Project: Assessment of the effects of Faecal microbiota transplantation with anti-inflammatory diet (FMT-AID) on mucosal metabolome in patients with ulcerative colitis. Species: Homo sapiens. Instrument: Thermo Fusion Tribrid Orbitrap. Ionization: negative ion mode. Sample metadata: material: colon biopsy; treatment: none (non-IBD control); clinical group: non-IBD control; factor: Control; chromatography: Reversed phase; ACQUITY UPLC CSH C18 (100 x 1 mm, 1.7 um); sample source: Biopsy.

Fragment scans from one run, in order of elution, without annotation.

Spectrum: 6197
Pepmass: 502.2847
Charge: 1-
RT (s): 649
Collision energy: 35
│ m/z (Th) │ int (%) │
│ 304.236 │ 100 │
│ 305.240 │ 87 │
│ 303.233 │ 59 │
│ 502.285 │ 37 │
│ 78.959 │ 27 │
│ 59.014 │ 22 │
│ 214.048 │ 18 │
│ 140.012 │ 13 │
│ 149.988 │ 12 │
│ 260.247 │ 10 │
│ 261.249 │ 8 │
│ 149.996 │ 8 │
│ 150.014 │ 7 │
│ 149.971 │ 7 │
│ 149.980 │ 7 │
│ 152.995 │ 6 │
│ 206.199 │ 6 │
│ 150.005 │ 6 │

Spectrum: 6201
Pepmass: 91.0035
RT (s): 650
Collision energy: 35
│ m/z (Th) │ int (%) │
│ 72.639 │ 100 │
│ 56.355 │ 66 │
│ 54.068 │ 63 │

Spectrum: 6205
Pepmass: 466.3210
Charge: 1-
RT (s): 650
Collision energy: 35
│ m/z (Th) │ int (%) │
│ 78.959 │ 100 │
│ 466.320 │ 63 │
│ 140.011 │ 29 │
│ 196.038 │ 24 │
│ 80.963 │ 13 │
│ 198.042 │ 10 │
│ 197.041 │ 10 │
│ 269.276 │ 10 │
│ 268.273 │ 9 │
│ 267.270 │ 8 │
│ 142.016 │ 4 │
│ 141.014 │ 4 │
│ 152.996 │ 4 │
│ 122.001 │ 3 │
│ 405.269 │ 2 │

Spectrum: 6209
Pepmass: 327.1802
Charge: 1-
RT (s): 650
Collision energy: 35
│ m/z (Th) │ int (%) │
│ 327.181 │ 100 │
│ 185.008 │ 60 │
│ 183.012 │ 22 │
│ 184.015 │ 19 │
│ 297.153 │ 11 │
│ 185.017 │ 8 │
│ 119.050 │ 4 │
│ 186.016 │ 4 │
│ 259.297 │ 4 │
│ 119.908 │ 3 │
│ 93.932 │ 3 │
│ 76.047 │ 3 │
│ 55.910 │ 3 │
│ 197.027 │ 3 │
│ 140.120 │ 3 │
│ 231.080 │ 3 │

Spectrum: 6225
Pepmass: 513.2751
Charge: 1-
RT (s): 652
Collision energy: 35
│ m/z (Th) │ int (%) │
│ 62.964 │ 100 │
│ 78.959 │ 97 │
│ 513.274 │ 84 │
│ 80.974 │ 66 │
│ 419.292 │ 21 │
│ 449.303 │ 20 │
│ 349.251 │ 9 │
│ 197.022 │ 7 │
│ 167.011 │ 6 │
│ 286.291 │ 3 │
│ 57.030 │ 2 │
│ 257.038 │ 2 │
│ 81.116 │ 2 │
│ 79.927 │ 2 │
│ 443.923 │ 2 │
│ 247.952 │ 2 │
│ 280.234 │ 2 │
│ 141.022 │ 2 │

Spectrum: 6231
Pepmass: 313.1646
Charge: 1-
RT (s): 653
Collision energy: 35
│ m/z (Th) │ int (%) │
│ 313.165 │ 100 │
│ 185.008 │ 64 │
│ 184.015 │ 15 │
│ 186.015 │ 12 │
│ 183.012 │ 11 │
│ 185.017 │ 11 │
│ 149.994 │ 8 │
│ 149.985 │ 7 │
│ 149.976 │ 7 │
│ 150.002 │ 5 │
│ 149.968 │ 5 │
│ 251.238 │ 5 │
│ 150.011 │ 4 │
│ 65.033 │ 4 │
│ 214.785 │ 4 │
│ 176.215 │ 3 │

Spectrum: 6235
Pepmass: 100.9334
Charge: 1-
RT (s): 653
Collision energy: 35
│ m/z (Th) │ int (%) │
│ 100.933 │ 100 │
│ 83.931 │ 54 │

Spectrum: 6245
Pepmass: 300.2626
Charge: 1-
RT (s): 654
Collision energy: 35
│ m/z (Th) │ int (%) │
│ 300.262 │ 100 │
│ 255.233 │ 4 │
│ 96.069 │ 4 │
│ 75.912 │ 3 │
│ 54.048 │ 3 │
│ 53.028 │ 3 │

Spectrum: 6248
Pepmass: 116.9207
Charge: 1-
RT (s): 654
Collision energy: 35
│ m/z (Th) │ int (%) │
│ 99.925 │ 100 │
│ 100.926 │ 6 │
│ 73.029 │ 6 │

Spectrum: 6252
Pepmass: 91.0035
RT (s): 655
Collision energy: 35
│ m/z (Th) │ int (%) │
│ 83.589 │ 100 │
│ 88.227 │ 88 │
│ 55.869 │ 83 │
│ 52.113 │ 83 │
│ 64.872 │ 83 │
│ 58.199 │ 79 │
│ 72.582 │ 78 │
│ 64.828 │ 76 │
│ 52.208 │ 76 │

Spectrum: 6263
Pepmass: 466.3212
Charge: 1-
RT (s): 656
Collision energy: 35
│ m/z (Th) │ int (%) │
│ 78.959 │ 100 │
│ 140.011 │ 37 │
│ 405.277 │ 9 │
│ 196.038 │ 8 │
│ 80.963 │ 4 │
│ 198.043 │ 3 │
│ 269.277 │ 3 │
│ 197.042 │ 3 │
│ 268.273 │ 3 │

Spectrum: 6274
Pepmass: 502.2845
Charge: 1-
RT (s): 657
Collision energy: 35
│ m/z (Th) │ int (%) │
│ 305.250 │ 100 │
│ 502.287 │ 23 │
│ 304.236 │ 20 │
│ 78.959 │ 17 │
│ 303.232 │ 14 │
│ 196.038 │ 10 │
│ 214.048 │ 7 │
│ 140.011 │ 7 │
│ 59.014 │ 5 │
│ 197.042 │ 3 │
│ 312.170 │ 3 │
│ 198.042 │ 2 │
│ 260.246 │ 2 │
